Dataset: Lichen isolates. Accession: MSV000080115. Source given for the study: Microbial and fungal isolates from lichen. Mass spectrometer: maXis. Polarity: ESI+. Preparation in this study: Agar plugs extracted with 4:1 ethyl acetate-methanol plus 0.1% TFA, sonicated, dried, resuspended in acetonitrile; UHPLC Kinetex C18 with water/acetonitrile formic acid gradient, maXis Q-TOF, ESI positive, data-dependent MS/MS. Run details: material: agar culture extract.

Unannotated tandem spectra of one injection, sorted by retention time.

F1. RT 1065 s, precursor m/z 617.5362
90.0931   91
113.0614   104
183.0152   120
198.1764   93
263.2430   157
273.0588   93
284.9191   114
287.1938   1000
288.1964   281
289.1947   153
291.1509   128
353.2654   151
354.2811   101
383.3250   101
551.3979   118
552.9481   112
589.6532   95
614.4319   99

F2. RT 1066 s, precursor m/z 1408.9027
385.1938   560
449.2174   712
456.1790   636
487.1354   652
529.2784   727
640.2150   712
701.4511   697
716.5455   560
749.3735   560
857.5007   636
900.6109   1000
1073.0565   576
1079.8148   621
1080.8157   788
1098.6002   591
1271.8188   606
1398.0703   576
1404.7683   727

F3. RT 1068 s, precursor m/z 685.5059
179.1134   51
225.2772   49
262.1270   46
312.3719   47
317.1882   45
353.2653   1000
354.2700   260
355.1732   65
355.2747   111
355.8618   47
357.1469   47
470.3705   46
471.4156   49
521.4523   47
542.2645   55
592.4936   47
638.1821   51
682.4164   61

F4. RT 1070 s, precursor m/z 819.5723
136.1155   515
154.1440   463
184.8884   473
393.2505   484
420.2523   663
424.2295   495
429.2432   452
449.2214   463
461.0973   473
494.3745   515
531.2487   452
576.7196   452
603.3494   800
621.3591   621
635.3893   1000
773.4980   515
802.7234   526
817.4651   652

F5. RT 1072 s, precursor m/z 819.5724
164.1148   310
182.1169   284
189.1314   277
217.1019   329
223.0909   271
239.1241   484
391.2834   277
405.2220   458
423.2342   432
433.2535   297
499.2718   342
512.3550   284
586.6699   355
603.3482   484
604.2892   361
621.3633   381
625.3903   297
817.4711   1000

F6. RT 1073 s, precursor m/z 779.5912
111.1123   495
173.0739   928
184.0676   1000
197.1130   547
204.1434   474
217.1020   814
218.1090   598
274.0857   454
424.9613   505
495.2908   464
537.4940   670
579.7200   495
604.2795   505
719.5580   485
735.8467   485
773.7761   577
775.3864   526
776.4041   515

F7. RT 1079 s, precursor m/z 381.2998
144.0576   26
236.0611   24
252.9476   25
253.1123   25
271.0331   25
287.7510   24
287.8219   35
288.7478   31
299.2584   33
307.1628   25
313.2095   54
314.2117   38
325.1669   27
330.0620   29
335.1653   43
343.0927   26
353.1557   26
379.2812   1000

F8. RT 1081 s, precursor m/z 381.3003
121.9440   15
167.1400   15
194.1653   13
253.0653   13
270.0973   13
272.8683   14
299.2566   19
302.0227   15
311.0473   15
313.2068   35
321.2366   19
321.6523   14
323.1604   12
352.7488   13
370.7084   13
373.7226   14
379.2226   20
379.2821   1000

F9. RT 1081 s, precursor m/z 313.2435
128.9652   558
143.1063   346
177.9832   366
178.1638   423
181.1596   413
229.0478   337
234.2256   452
235.2306   481
248.0061   413
258.1211   490
259.1197   375
270.2740   356
283.1315   356
289.1036   442
310.2931   433
311.2474   1000

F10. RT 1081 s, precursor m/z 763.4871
182.9722   265
393.1928   447
394.2000   350
520.2622   288
592.2885   438
620.3091   274
657.3441   288
664.3420   491
665.3404   385
691.3525   1000
692.3538   549
693.3671   292
716.8868   252
719.4023   283
720.3896   425
746.5978   248
755.4554   310
761.4990   248

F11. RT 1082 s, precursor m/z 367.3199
138.0682   557
170.9922   620
171.1101   671
189.0055   531
217.1078   519
236.9857   506
253.0681   519
257.9993   810
275.2170   658
277.1387   531
326.1903   683
327.1687   810
337.2163   506
343.1846   962
345.1762   633
365.1320   658
365.1610   1000
365.3038   569

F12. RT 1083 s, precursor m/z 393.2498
119.0448   706
139.0803   676
171.0918   823
172.0903   691
207.1000   574
239.1413   603
258.0409   574
312.2556   574
325.1954   780
343.6757   647
346.2484   544
347.2231   559
371.9313   662
380.8427   588
390.2587   853
391.1142   574
391.2929   1000
391.3279   750

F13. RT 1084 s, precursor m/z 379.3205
111.1018   181
173.9700   173
175.9523   185
226.2518   169
251.2288   165
287.0865   173
297.3161   169
308.1613   185
313.2106   284
316.7237   177
333.2553   185
343.3436   202
345.8152   189
364.3172   214
376.3195   621
377.1783   226
377.2469   173
377.3222   1000

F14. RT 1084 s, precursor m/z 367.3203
140.9940   608
142.9990   567
144.1031   412
152.1392   495
153.0907   443
158.9749   495
165.1337   515
170.9903   484
174.9926   628
179.0919   412
199.0293   505
203.0132   433
219.0741   412
309.2383   536
325.1667   1000
327.1542   752
365.1534   722
365.2639   505

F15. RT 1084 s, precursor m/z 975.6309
123.0761   55
173.1336   60
191.1732   56
237.1542   65
258.1143   69
289.3130   56
340.7670   61
560.2490   69
610.3333   85
617.1110   72
620.0612   62
667.7424   62
682.3502   163
683.3503   83
693.0859   60
781.4193   1000
782.4260   476
783.4274   58

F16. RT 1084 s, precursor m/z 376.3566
140.9879   842
167.8713   651
174.0173   619
220.1329   588
231.1547   1000
267.7080   746
271.7184   921
274.9892   635
280.8118   635
283.2651   762
314.2281   619
332.1771   635
339.2880   635
341.2632   603
360.2903   778
362.2157   683
372.1539   794
374.2345   746

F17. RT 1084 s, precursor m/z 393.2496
133.1021   754
144.0839   1000
176.0658   737
233.7643   772
234.0322   877
297.7520   649
307.2397   948
313.2093   632
324.1302   790
333.2299   913
367.0764   702
379.3062   632
389.3175   913
391.1789   579
391.2777   614
391.3110   737

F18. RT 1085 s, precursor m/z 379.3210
95.0813   240
147.0856   285
152.0656   228
166.9391   221
251.0869   240
278.0671   247
283.0140   240
283.2250   240
301.0374   247
312.8678   354
313.2164   253
314.2176   234
318.0960   247
327.2911   260
376.3140   747
377.1928   278
377.2199   247
377.3228   1000

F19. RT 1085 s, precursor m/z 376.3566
126.9815   1000
164.1429   746
191.1815   764
192.1486   891
195.1258   636
224.1284   927
300.1885   800
305.1502   873
308.1334   800
309.1684   691
319.1867   945
346.2817   655
352.8082   746
360.8572   945
368.0304   636
371.0836   691
373.2029   727
374.2799   873

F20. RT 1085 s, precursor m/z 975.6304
190.0083   73
305.1467   94
313.2058   128
314.2176   90
376.3275   75
543.2702   84
610.3322   125
611.3329   110
682.3542   161
683.3497   145
710.4155   81
763.4015   108
776.4398   75
781.4184   1000
782.4203   395
784.4428   127
801.4607   83
954.3645   77

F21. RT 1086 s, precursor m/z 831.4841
200.9568   46
262.1035   73
365.0356   50
380.2681   45
419.3877   45
433.1921   51
455.3203   45
604.2806   86
633.3037   57
691.3473   93
713.3394   56
719.3601   64
763.4102   1000
764.4125   495
765.4146   123
785.3981   263
786.3858   77
787.3973   49

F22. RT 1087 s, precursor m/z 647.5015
132.9894   597
137.0968   836
143.0726   761
152.1488   672
226.9555   1000
255.2124   642
269.2141   806
274.8799   627
287.2007   821
330.8865   642
335.2524   597
404.3462   687
473.8460   687
479.1593   776
485.6725   582
518.2863   612
537.3708   761
550.8195   582

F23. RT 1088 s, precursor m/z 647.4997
173.1335   909
184.8909   800
209.1008   873
266.0236   691
293.2938   909
303.1367   855
356.8642   727
442.2122   782
445.1552   818
446.9037   673
477.2315   800
524.6994   764
570.7219   1000
588.4687   727
609.3383   800
619.3125   673
644.4153   673
645.4811   800

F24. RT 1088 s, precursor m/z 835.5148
129.9908   201
173.0757   518
203.1151   196
216.9581   228
225.0289   205
327.0819   241
434.1924   223
634.3354   196
636.3119   188
665.4808   192
763.4084   1000
763.7637   245
764.4139   732
765.4180   286
776.8438   201
785.4003   286
786.3829   254
799.0670   205

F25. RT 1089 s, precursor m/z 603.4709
128.9539   640
161.0824   560
214.1127   560
252.1132   667
262.1270   600
265.9528   680
286.9959   1000
293.1786   680
305.0084   560
345.2164   613
384.7176   587
409.2969   627
455.2911   573
565.8885   720
571.3605   573
586.4648   667
599.3442   613
599.9485   694

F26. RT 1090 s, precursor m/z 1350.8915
199.0432   946
216.2498   697
514.1683   822
524.3492   822
537.4970   643
542.3538   1000
641.4445   893
741.4081   679
763.3861   768
797.0898   768
843.7790   661
920.2092   661
1043.6755   625
1168.4126   625
1282.7732   679
1307.2457   714
1335.2637   750
1345.7946   714

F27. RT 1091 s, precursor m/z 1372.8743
262.1046   196
527.1473   216
542.3020   221
575.4927   201
674.2859   206
711.4408   221
764.4233   279
803.4060   323
914.5674   221
962.5857   260
1211.7758   211
1295.1459   206
1330.1638   240
1367.4056   245
1367.7106   726
1368.7423   1000
1369.7308   358
1371.1879   255

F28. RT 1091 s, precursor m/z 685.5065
161.8386   433
164.0116   559
177.1241   409
226.0966   433
321.1458   504
410.8246   457
411.2072   567
520.2618   480
537.7750   685
538.7900   409
587.8091   591
588.3091   630
588.8084   433
599.3883   417
610.3196   567
637.3299   1000
637.8363   858
682.3384   457

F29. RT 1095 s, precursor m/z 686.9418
240.1237   158
312.1424   125
411.2150   235
511.2804   174
520.2668   186
537.7725   170
587.3065   326
587.8053   423
588.8116   183
637.3416   740
637.4370   147
637.8367   534
638.3389   459
638.8309   247
651.0660   125
664.3671   163
670.9753   163
685.4335   1000

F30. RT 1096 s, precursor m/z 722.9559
200.1275   335
381.1958   326
467.7747   249
471.2462   233
542.3561   225
587.3038   461
592.2816   335
637.3428   547
637.8453   221
663.8600   347
685.4348   478
686.8669   1000
687.3675   514
687.9443   225
711.8885   433
712.8918   339
720.4535   282
720.5933   257

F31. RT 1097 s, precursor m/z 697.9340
172.0878   187
172.1336   748
173.1311   295
200.1280   748
290.1545   252
343.2230   640
344.2193   209
345.2321   192
351.1479   211
357.1468   203
367.2924   244
371.2128   1000
471.2670   182
556.3193   382
598.3051   239
598.8015   301
641.9000   203
655.8784   192

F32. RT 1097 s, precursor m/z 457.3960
149.0182   176
191.0138   185
261.2254   208
315.2381   185
351.3146   190
387.0473   190
390.7760   296
405.9254   185
407.2858   167
420.7054   204
423.4162   213
424.3669   185
435.1682   185
439.3424   171
454.2721   204
454.3230   171
455.0699   185
455.3137   1000

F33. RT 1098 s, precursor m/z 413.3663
98.0934   721
112.0352   721
129.9887   672
177.1318   738
206.1474   1000
213.7719   803
263.1299   836
296.3184   787
297.1275   639
299.2720   770
317.2908   787
354.3202   639
360.8876   656
371.2332   656
372.1579   672
374.3304   639
389.1959   869
411.2371   721

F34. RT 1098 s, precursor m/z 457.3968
149.0910   452
155.0646   464
183.1175   559
189.1315   619
201.0839   572
201.1206   464
207.1115   441
257.1657   583
271.0170   548
279.2133   452
300.9062   643
331.1443   429
423.8586   536
438.4066   500
439.4044   452
452.0732   559
455.3055   1000
455.4333   524

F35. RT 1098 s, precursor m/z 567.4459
95.8943   315
142.0700   315
225.1098   308
226.9521   496
255.1208   357
296.1197   315
297.1343   301
299.2588   700
310.3092   413
327.2804   490
367.2462   510
381.2643   1000
383.2616   301
410.2582   350
421.2384   336
545.3505   329
551.5059   483
565.5424   448

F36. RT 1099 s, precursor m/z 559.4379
90.0761   595
111.1187   569
138.0776   557
206.0902   633
214.9579   696
238.1084   633
259.0650   532
284.0429   569
299.2641   1000
386.2802   633
403.2791   519
487.4075   506
501.3019   658
501.3465   506
513.3789   557
517.2695   620
526.3426   696
539.5040   569

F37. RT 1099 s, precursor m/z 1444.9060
165.9020   318
368.2828   241
426.9169   353
449.1542   247
471.1478   300
486.8631   241
502.2384   265
533.4257   247
645.2607   247
727.9595   259
741.3699   253
772.2371   300
860.5048   241
899.5398   247
984.5240   271
1372.7399   1000
1373.7494   671
1421.5797   241

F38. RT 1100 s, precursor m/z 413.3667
111.0432   320
146.1219   416
178.0150   472
183.0718   440
195.0648   408
209.0696   352
275.0918   344
293.3012   320
294.9190   328
317.2911   616
351.3073   280
352.3115   416
371.1558   240
373.7648   496
374.9932   408
376.7643   312
411.3044   1000

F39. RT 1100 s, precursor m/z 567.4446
123.1207   343
189.1425   390
209.1185   480
217.1033   343
223.1310   1000
224.1375   329
265.1581   411
267.9656   329
299.2564   384
327.2770   315
358.8867   301
378.3072   301
381.2646   877
497.3575   336
528.3906   322
542.3294   308
563.9064   329
564.6392   308

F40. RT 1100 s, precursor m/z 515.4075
116.9630   873
142.8398   873
173.0845   909
183.0449   782
196.9875   891
217.1081   873
218.1063   945
285.0133   782
309.0987   764
351.2066   837
422.2664   945
424.3056   818
431.2415   1000
433.4720   1000
470.3921   782
473.2237   909
474.9527   891
494.3926   782

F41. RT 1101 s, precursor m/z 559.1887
113.0593   762
118.1238   905
173.0787   778
207.0542   810
217.0669   842
264.0864   810
269.1461   778
299.2564   1000
308.1805   794
309.1685   826
355.2874   826
391.2112   874
410.9167   731
451.3226   874
532.0334   921
556.8016   937
557.2927   905
557.4345   731

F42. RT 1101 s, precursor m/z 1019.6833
165.9199   590
258.9177   699
405.2319   554
418.2148   542
422.2294   530
475.2474   530
527.9145   530
559.2952   880
610.3345   735
629.1090   554
673.4362   542
677.2635   627
682.3712   615
781.4131   1000
887.5795   687
962.3065   699
989.6758   554
1015.0370   542

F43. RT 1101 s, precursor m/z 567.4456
176.1531   511
209.1961   468
210.1212   521
223.0836   468
257.2551   479
288.1363   511
299.2582   617
311.3138   883
317.2271   575
324.2200   596
335.7671   489
381.2549   1000
412.2063   479
509.9120   521
557.7459   511
564.5679   511
565.3517   638
565.3914   479

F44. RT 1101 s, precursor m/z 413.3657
99.0359   722
159.1331   567
167.0446   689
174.8059   622
193.0021   489
203.0019   500
216.0155   389
249.1952   556
277.1454   478
313.2235   689
315.1603   1000
316.1610   622
329.1698   489
349.1803   433
359.3353   467
374.1764   422
396.7393   500
409.3771   433

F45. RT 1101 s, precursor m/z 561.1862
111.0452   65
187.1278   68
234.1876   60
299.2505   63
339.2625   67
381.9272   60
386.7693   77
392.2172   74
428.2500   64
481.3279   60
502.3229   63
520.3192   65
559.1304   1000
559.2094   92
559.3397   111
559.3823   801
559.4431   167
559.4560   111

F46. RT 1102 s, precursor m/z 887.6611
197.9775   378
201.1443   462
226.1951   546
455.3153   1000
491.0216   429
541.0876   471
545.4091   748
546.3969   412
546.4270   782
547.4207   404
548.4083   462
549.1077   378
554.2685   378
578.3889   420
645.3414   614
646.3461   572
856.4515   387
885.6553   841

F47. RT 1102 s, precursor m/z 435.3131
111.0830   82
115.0743   115
125.1014   90
127.1498   88
149.0204   96
162.1018   80
175.1534   102
276.1424   100
318.2274   111
350.9603   90
357.3507   96
358.3430   113
367.2831   1000
368.2813   199
399.3202   84
431.9152   84
433.1791   100
433.3433   90

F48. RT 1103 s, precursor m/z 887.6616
225.1958   218
258.1489   144
293.2013   133
339.0453   130
441.3015   162
454.2750   130
465.3314   142
545.3970   167
546.3765   139
547.2701   128
645.3450   1000
646.3591   170
647.3489   128
658.7199   144
720.4373   128
854.4697   144
883.8115   125
885.7178   150

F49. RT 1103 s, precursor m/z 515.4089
172.1290   564
173.0745   1000
174.0275   628
180.0836   795
195.0752   615
217.1028   526
231.0543   628
254.2431   706
257.0660   693
330.1951   577
341.9980   603
353.1999   538
355.1963   526
360.6861   808
367.2738   654
380.0963   538
476.2531   538
485.7115   577

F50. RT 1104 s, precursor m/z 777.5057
84.9325   436
125.1356   468
279.1563   460
294.1361   444
368.2826   436
393.1973   587
407.2089   421
463.3085   421
486.2736   452
534.2816   682
634.3265   579
635.4282   413
679.3526   714
691.3635   516
705.3603   1000
730.3845   658
733.4003   1000
773.6138   421

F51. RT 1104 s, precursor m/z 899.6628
125.1289   327
146.1167   302
181.0867   308
214.9691   289
217.1075   346
269.0443   283
300.2535   346
415.8973   315
439.3248   308
445.2893   283
542.2723   365
589.3764   346
601.5712   371
645.3459   1000
646.3354   409
657.3542   396
765.3537   283
897.5798   893

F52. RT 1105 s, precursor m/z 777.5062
217.1051   532
321.1442   660
446.3410   670
484.3501   532
512.3286   543
520.2802   553
537.4760   798
582.2995   532
592.2950   1000
606.3069   649
670.4762   553
678.3522   681
689.5178   553
691.3577   841
705.3813   809
733.3921   638
734.4121   596
749.4286   723

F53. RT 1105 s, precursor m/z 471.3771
129.9910   1000
131.0802   678
159.1181   911
166.0892   732
192.9994   696
220.9844   803
295.3122   678
327.2914   893
330.1673   750
340.1871   750
367.2751   750
395.2899   786
405.7892   732
435.3096   946
436.1945   786
452.4173   750
459.2787   982
469.1541   732

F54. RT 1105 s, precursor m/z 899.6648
179.0681   206
217.1286   276
304.9731   201
338.8633   206
357.0717   210
403.0516   201
577.4706   206
589.5567   206
645.3399   1000
646.3588   285
647.3469   285
647.4515   238
657.3437   220
679.3335   201
721.4658   206
841.5024   229
858.3401   243
897.7618   220

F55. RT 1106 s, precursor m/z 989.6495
146.9892   495
184.8858   517
217.1022   594
399.7898   495
411.4134   605
427.2747   704
530.2587   539
536.2839   561
590.3253   506
610.3159   1000
641.4650   517
757.1025   605
887.5667   594
888.5914   605
901.5405   528
917.6387   495
985.6173   704
986.6146   517

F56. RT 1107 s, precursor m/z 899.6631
137.1346   355
218.9773   376
240.8869   334
337.1292   326
347.0963   504
372.9152   355
405.1364   362
645.3458   1000
646.2828   355
646.3639   334
647.3561   617
657.3412   724
658.3239   468
721.4879   334
786.4108   348
843.7852   334
897.5229   404
897.6509   334

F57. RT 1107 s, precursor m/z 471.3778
156.9765   464
157.0139   525
171.0115   597
268.0179   464
274.2674   525
284.0802   488
319.3686   475
337.1448   464
338.2776   475
341.1352   512
345.1611   671
411.9912   573
452.4294   488
461.3117   622
469.2920   610
469.3230   1000
469.3611   525
469.7668   536

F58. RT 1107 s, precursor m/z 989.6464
172.1350   495
228.7920   400
325.2713   391
391.0992   486
465.2055   400
487.4214   391
513.2676   391
531.4173   429
545.2677   467
575.1682   400
610.3260   553
610.3821   410
790.4320   438
887.5539   1000
888.5690   410
891.4883   391
981.5234   419
987.3995   457

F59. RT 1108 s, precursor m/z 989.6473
210.0778   725
242.0463   667
337.3479   667
341.2816   725
439.2797   681
449.3816   652
455.2863   826
477.4147   667
479.3911   1000
507.2548   681
530.2582   667
553.2596   739
569.3531   739
576.4280   696
605.4886   971
615.3688   681
887.5891   811
986.5162   667

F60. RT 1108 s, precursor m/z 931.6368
96.9711   576
250.1817   913
371.1582   576
405.2260   739
406.2421   707
408.3049   674
421.2178   913
455.3044   989
533.3011   707
553.2394   674
588.4612   598
605.3296   750
607.3362   598
719.6382   631
731.4286   1000
895.9730   598
927.6039   924
928.5758   881

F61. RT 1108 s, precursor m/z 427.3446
103.0529   619
153.0538   619
165.0775   634
211.0832   788
217.0316   577
223.1284   648
237.1512   591
258.1496   549
308.1649   549
311.2927   619
319.2898   535
366.2458   676
384.1513   775
384.2020   605
385.1776   535
425.2117   662
425.2876   1000
425.4456   605

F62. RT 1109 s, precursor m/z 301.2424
46.0394   200
55.9730   239
72.8808   178
102.0914   187
149.1298   187
191.1319   178
207.2116   213
213.0856   200
220.2392   204
227.9824   183
243.2459   261
257.2392   178
258.2469   648
282.3112   226
283.1784   374
291.1031   252
299.1818   204
299.2579   1000

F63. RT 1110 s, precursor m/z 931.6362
136.0713   198
281.0886   194
335.3005   187
354.1326   194
405.2108   183
422.3354   179
471.1903   190
514.3074   190
517.2997   198
533.3101   328
536.2925   187
605.3268   1000
607.3500   258
927.5900   377
927.7817   190
928.6089   280
929.5347   224
929.6183   291

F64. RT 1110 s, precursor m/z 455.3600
123.1158   386
142.0818   331
173.0760   331
178.8735   315
273.0782   488
306.0581   354
332.2713   394
367.2594   456
385.1503   346
391.1101   346
398.3501   323
401.9650   401
420.2643   339
439.3971   370
443.8966   323
452.3183   331
452.3988   394
453.3147   1000

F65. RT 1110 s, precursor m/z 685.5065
146.1169   297
153.1251   315
178.8070   285
185.1130   279
193.1209   309
194.1151   339
208.1610   255
217.1040   479
250.1730   297
266.1712   267
284.3044   303
301.2114   1000
315.1585   309
328.2169   327
379.2440   273
408.3079   558
415.1756   267
683.4288   376

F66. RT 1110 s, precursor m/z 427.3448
88.0215   760
102.0793   532
160.1187   582
173.0812   582
201.0047   595
215.2204   569
277.1783   557
295.2229   569
301.2790   557
308.2241   684
325.9457   658
343.1260   607
366.3751   582
371.3365   607
372.2959   974
394.9413   544
401.0039   557
425.3006   1000

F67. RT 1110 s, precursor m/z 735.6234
208.0519   200
217.1048   122
261.1281   160
301.2113   258
370.1868   143
388.3606   235
393.2928   143
441.2968   137
452.2963   1000
454.3056   128
455.3125   214
456.3441   120
498.3826   145
731.5703   134
732.5914   126
733.4391   164
733.4826   141
733.5323   130

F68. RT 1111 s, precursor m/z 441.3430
142.9397   448
221.1294   388
244.2611   569
262.2204   379
264.9961   405
274.2244   388
312.1187   457
315.1566   465
370.2524   405
371.1529   405
386.3548   405
423.9940   397
431.0473   388
434.4754   440
438.2386   552
439.2785   819
439.3190   1000
439.3738   517

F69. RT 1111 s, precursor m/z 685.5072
251.1092   520
266.1735   520
286.8642   640
292.2115   520
312.2769   540
315.1527   770
337.1324   570
343.2149   630
349.7758   520
393.2966   570
407.2807   730
447.3086   520
549.8265   510
561.8005   530
573.0027   600
588.3927   570
648.4242   500
683.4812   1000

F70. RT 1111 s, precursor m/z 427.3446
78.9861   719
173.8232   648
180.0949   648
192.9414   719
203.8082   634
217.1110   648
225.0921   775
291.1205   747
299.8130   732
311.9746   676
366.3668   1000
367.3749   648
385.1680   690
396.2758   704
409.2364   648
422.9824   747
424.2858   648
424.4614   887

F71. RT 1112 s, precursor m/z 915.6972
117.0922   424
167.1039   472
225.0055   509
291.2019   623
310.1703   415
358.2413   424
409.1478   424
441.2929   462
441.3347   736
455.2713   424
584.3685   528
637.5036   453
645.3428   1000
673.3806   575
851.4097   481
911.5787   736
912.6117   736
913.6085   556

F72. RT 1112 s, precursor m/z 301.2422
77.1099   167
134.0843   130
143.8714   147
151.1475   144
153.1202   153
172.8090   153
201.9391   195
207.9772   133
228.8065   133
234.8244   161
239.1443   139
257.2401   269
258.2513   416
259.2562   190
283.1760   241
299.1178   133
299.1961   136
299.2562   1000

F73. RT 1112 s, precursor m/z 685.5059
123.1268   632
187.1467   794
194.0236   1000
207.1085   677
208.1839   823
253.1218   647
288.0719   677
301.2090   1000
312.1499   765
337.1370   897
371.2368   662
413.2193   750
478.1367   750
526.3103   735
643.9965   735
676.9776   662
683.5825   662
683.6293   677

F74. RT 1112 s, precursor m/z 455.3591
107.9691   750
145.1106   700
161.0746   1000
177.0919   884
180.0146   800
181.0468   767
189.0136   717
197.2387   767
199.0232   750
237.1265   734
306.2914   800
360.9894   767
397.3695   983
413.2921   983
420.2561   867
450.3860   850
452.4750   750
453.3025   983
